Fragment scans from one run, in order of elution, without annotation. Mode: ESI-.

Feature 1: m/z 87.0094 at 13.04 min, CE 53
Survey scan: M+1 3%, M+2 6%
{"ms2": [[50.2280,18],[76.1180,20],[87.0093,100]]}

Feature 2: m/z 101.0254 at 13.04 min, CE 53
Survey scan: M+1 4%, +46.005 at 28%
{"ms2": [[59.0136,60],[60.7981,32],[73.0297,90],[75.8095,33],[92.7884,36],[101.0259,100]]}

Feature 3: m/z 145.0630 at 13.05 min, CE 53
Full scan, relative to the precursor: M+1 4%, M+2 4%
{"ms2": [[53.9476,76],[83.9022,72],[91.9759,100],[108.9676,96],[123.9155,74]]}

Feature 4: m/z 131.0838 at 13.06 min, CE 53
{"ms2": [[53.6974,25],[54.4332,25],[58.6266,23],[71.2364,27],[71.4392,28],[79.3002,31],[79.7728,27],[91.9762,41],[109.5465,31],[131.0838,100]]}

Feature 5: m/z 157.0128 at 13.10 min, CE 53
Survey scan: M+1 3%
{"ms2": [[61.1101,10],[67.6088,9],[67.6589,8],[89.0249,100],[91.9759,11],[118.0021,10]]}

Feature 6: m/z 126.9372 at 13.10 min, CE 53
{"ms2": [[52.1768,35],[69.0577,40],[82.9465,100],[118.2878,47]]}

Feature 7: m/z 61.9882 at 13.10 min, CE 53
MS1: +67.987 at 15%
{"ms2": [[61.9882,100]]}

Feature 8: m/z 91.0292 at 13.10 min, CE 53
{"ms2": [[51.8151,22],[54.9108,26],[63.4057,28],[74.1511,31],[83.7552,23],[84.3918,27],[91.0295,100]]}

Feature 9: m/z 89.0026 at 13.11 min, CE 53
{"ms2": [[71.0140,100],[87.0095,53]]}

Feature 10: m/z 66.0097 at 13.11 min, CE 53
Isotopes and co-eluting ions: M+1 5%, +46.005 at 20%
{"ms2": [[55.0169,7],[66.0098,100]]}

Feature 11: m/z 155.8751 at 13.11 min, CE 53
{"ms2": [[57.9756,100],[64.5879,12],[64.5913,12],[101.4991,11]]}

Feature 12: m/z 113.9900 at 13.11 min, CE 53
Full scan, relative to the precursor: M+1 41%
{"ms2": [[50.5395,62],[65.9752,82],[67.5970,68],[76.7735,77],[88.0203,69],[94.9607,82],[109.7482,100]]}

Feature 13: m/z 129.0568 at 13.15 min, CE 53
{"ms2": [[54.0351,68],[55.4789,68],[63.2407,70],[67.2042,90],[84.9435,100],[85.5645,79],[96.0439,90],[102.3404,78]]}

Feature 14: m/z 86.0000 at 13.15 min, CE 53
{"ms2": [[55.9049,21],[70.2130,23],[86.0003,100]]}

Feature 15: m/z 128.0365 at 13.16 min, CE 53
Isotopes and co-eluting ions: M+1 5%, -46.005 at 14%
{"ms2": [[67.9257,44],[70.9617,45],[73.9465,50],[128.0368,100]]}

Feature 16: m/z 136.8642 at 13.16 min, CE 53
{"ms2": [[78.9208,16],[93.0355,69],[103.0072,15],[136.8638,100]]}

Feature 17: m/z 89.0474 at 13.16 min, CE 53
{"ms2": [[71.0140,100],[87.0096,69]]}

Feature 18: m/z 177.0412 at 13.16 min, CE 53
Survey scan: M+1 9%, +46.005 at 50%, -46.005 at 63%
{"ms2": [[59.0137,100],[61.9882,75],[62.0756,52],[64.0162,56],[73.0897,59],[92.9151,60]]}

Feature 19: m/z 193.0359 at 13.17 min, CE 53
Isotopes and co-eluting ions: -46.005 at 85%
{"ms2": [[51.1893,75],[60.2295,74],[63.0964,78],[63.3246,71],[65.0958,100],[88.2011,85],[118.4054,86],[146.7119,92],[148.7740,85],[179.9268,95]]}

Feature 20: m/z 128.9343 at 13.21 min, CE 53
{"ms2": [[58.1519,72],[58.1914,63],[84.9435,100],[86.5738,82],[105.6480,89],[124.0284,89]]}

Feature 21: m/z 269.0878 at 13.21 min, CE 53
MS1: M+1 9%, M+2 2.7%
{"ms2": [[57.0167,54],[80.9188,73],[89.0250,100],[98.9491,61],[118.8480,71],[157.0502,68]]}

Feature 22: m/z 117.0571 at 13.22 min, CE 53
{"ms2": [[54.0155,43],[56.9272,60],[59.0138,63],[67.0687,53],[73.0297,98],[117.0576,100]]}

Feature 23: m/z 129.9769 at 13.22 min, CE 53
{"ms2": [[56.1221,26],[61.9883,100],[62.5395,27],[63.1030,29],[72.3297,33],[91.5680,34],[106.9717,32]]}

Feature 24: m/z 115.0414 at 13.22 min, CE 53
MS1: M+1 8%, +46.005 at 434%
{"ms2": [[50.7669,82],[54.9933,84],[71.9661,100],[77.5084,82],[103.6511,97],[108.6020,95]]}

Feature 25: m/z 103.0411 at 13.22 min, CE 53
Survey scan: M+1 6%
{"ms2": [[57.9726,87],[73.7982,89],[82.7528,92],[88.7717,100],[93.0292,94],[98.7700,90]]}

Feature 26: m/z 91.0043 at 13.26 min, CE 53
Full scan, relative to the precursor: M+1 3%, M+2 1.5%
{"ms2": [[50.4177,82],[59.7971,90],[87.9859,100],[88.2709,93]]}

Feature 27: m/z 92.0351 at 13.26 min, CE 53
{"ms2": [[60.9291,8],[61.0376,7],[87.0683,9],[92.0353,100]]}

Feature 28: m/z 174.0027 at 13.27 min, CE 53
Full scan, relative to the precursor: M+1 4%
{"ms2": [[61.9883,100],[131.0837,9]]}

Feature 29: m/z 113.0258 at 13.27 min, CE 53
{"ms2": [[68.9958,100],[85.0302,13]]}

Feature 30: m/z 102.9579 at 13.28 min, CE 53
{"ms2": [[57.0344,50],[59.0138,100],[73.0295,43]]}

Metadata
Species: Rattus norvegicus
MS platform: Thermo Q Exactive Orbitrap
Study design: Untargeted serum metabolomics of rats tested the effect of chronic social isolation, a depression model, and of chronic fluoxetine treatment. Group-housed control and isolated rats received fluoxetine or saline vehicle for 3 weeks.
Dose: 15 mg/kg/day
Time: 3 weeks treatment
Material: serum
Treatment: fluoxetine
Health: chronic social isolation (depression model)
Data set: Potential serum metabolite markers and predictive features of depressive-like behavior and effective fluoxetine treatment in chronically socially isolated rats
